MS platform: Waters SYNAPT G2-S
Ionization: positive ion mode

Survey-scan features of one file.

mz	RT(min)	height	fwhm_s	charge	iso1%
533.311	12.83	6.3e2	16	-	-
689.482	12.83	5.8e2	12	-	-
841.666	12.83	5.5e2	14	-	-
628.549	12.83	4.0e2	14	1	63
827.629	12.83	3.6e2	66	-	-
920.709	12.83	3.1e2	23	-	-
703.545	12.85	4.7e2	30	1	46
719.512	12.85	3.9e2	26	-	-
870.645	12.85	3.6e2	7	-	-
635.488	12.85	3.0e2	10	-	-
825.693	12.85	2.8e2	11	-	-
814.673	12.85	2.7e2	16	-	-
896.713	12.85	2.7e2	7	-	-
831.691	12.87	4.9e2	17	1	81
577.335	12.87	4.5e2	36	-	-
808.743	12.87	3.9e2	9	-	-
402.358	12.87	3.9e2	9	-	-
335.167	12.87	3.8e2	39	-	-
877.801	12.87	3.8e2	9	-	-
696.577	12.87	3.8e2	20	-	-
748.553	12.87	3.6e2	19	-	-
745.534	12.87	3.3e2	14	-	-
379.193	12.87	3.1e2	93	-	-
851.791	12.87	3.0e2	12	-	-
771.566	12.87	2.8e2	14	-	-
144.982	12.87	2.7e2	14	-	-
638.608	12.89	1.7e3	8	1	35
719.523	12.89	8.2e2	20	-	-
1040.779	12.89	7.7e2	16	-	-
871.713	12.89	6.9e2	13	-	-
829.670	12.89	6.8e2	11	-	-
705.502	12.89	5.3e2	41	1	50
825.777	12.89	5.2e2	6	-	-
844.683	12.89	5.0e2	6	-	-
776.535	12.89	4.8e2	61	-	-
768.711	12.89	4.3e2	6	-	-
473.306	12.89	4.3e2	11	-	-
133.086	12.89	3.9e2	49	-	-
747.548	12.89	3.9e2	14	-	-
870.709	12.89	3.7e2	16	-	-
